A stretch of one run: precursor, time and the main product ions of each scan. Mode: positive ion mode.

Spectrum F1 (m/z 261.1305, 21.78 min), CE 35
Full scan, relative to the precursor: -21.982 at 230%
100.1088 4
107.1105 10
121.9466 7
130.0649 9
141.0822 11
156.1543 6
177.9814 9
186.1667 28
198.1563 11
200.9700 4
206.1522 16
207.0021 7
213.0017 6
213.9691 5
215.0350 26
217.1767 25
219.7509 79
220.8878 100
224.9933 19
226.1226 8
226.9254 40
230.1963 9
231.8921 38
238.7358 12
239.7820 23
242.8510 92
243.9896 47
245.1460 20

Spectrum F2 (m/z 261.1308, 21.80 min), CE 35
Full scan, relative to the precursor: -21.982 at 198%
129.0869 6
145.0330 6
175.1783 4
181.0528 5
186.2318 12
198.0983 5
203.0069 5
204.0789 9
215.0035 21
215.9270 5
218.8526 56
219.9298 25
221.0154 100
224.0824 5
224.8693 5
227.0084 7
231.7989 15
243.0713 52
244.0497 5
244.9715 8

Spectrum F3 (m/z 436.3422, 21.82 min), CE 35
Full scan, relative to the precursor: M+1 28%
390.8991 100
391.9728 9

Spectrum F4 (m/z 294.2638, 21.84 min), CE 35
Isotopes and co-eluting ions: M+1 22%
249.0722 100
250.0915 13

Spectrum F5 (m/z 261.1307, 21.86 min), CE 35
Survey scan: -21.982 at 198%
145.0373 7
149.0351 5
183.0794 7
187.1840 5
188.9965 5
191.2348 6
196.9659 9
202.2582 7
213.0695 5
213.9336 5
214.9344 19
216.0387 10
216.9757 17
218.8927 91
219.9580 41
220.8880 69
224.9897 10
232.0230 11
233.1227 6
238.8426 12
242.0500 34
243.0723 100
244.1446 7
245.0108 6
250.1682 9

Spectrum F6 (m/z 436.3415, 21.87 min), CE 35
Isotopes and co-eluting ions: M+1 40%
390.9291 100
392.0510 9

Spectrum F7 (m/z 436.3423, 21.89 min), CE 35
390.9532 100
392.0425 8

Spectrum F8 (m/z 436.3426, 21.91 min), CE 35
390.9421 100
391.9918 11

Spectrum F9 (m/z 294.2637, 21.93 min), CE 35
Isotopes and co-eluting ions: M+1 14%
249.0720 100
250.0742 14

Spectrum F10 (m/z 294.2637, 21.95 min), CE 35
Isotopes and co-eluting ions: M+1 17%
248.9738 100
250.0146 14

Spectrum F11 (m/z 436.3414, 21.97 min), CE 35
390.9462 100
391.9771 8

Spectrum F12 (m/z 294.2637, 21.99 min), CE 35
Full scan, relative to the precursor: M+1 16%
249.0157 100
249.9971 14

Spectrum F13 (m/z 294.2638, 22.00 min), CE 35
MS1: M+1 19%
249.0662 100
250.0798 15

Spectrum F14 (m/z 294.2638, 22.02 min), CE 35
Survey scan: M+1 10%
249.0721 100
250.0620 15

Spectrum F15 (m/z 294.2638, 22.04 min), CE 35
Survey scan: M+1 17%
249.0510 100
250.0500 15

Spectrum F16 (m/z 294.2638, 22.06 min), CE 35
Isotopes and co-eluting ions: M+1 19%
249.0263 100
250.0176 14

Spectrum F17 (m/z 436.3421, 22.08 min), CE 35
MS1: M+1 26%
390.8914 100
391.9265 9

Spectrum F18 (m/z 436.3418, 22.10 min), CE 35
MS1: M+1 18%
390.9336 100
392.0715 10

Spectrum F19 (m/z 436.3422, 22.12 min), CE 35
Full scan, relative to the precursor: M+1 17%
390.9752 100
392.0004 7

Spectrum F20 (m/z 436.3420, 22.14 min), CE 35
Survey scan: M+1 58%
390.9224 100
391.9145 9

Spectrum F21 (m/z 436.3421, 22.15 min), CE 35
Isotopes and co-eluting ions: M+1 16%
390.9844 100
391.9446 11

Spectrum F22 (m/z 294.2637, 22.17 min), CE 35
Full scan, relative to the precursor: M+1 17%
249.0558 100
250.0694 12

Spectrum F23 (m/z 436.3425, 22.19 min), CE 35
390.9294 100
391.9143 11

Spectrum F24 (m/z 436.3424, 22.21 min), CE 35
149.1569 4
390.9390 100
392.0838 8

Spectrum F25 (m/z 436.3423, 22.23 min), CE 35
390.3881 10
390.9969 100
391.9392 12

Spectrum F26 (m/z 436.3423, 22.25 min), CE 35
390.9534 100
391.9647 7

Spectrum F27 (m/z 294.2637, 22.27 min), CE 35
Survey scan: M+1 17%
249.0225 100
250.0339 13

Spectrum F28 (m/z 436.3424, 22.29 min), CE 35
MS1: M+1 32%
390.9114 100
391.9302 12

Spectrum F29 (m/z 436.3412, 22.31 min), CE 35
390.9222 100
391.9922 10

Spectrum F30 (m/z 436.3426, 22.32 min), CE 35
390.9407 100
392.0431 9

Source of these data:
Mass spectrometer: LTQ-FT (Thermo Fisher Scientific)
Sample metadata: blank or medium control
Data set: Lotus japonicus flower metabolite analysis
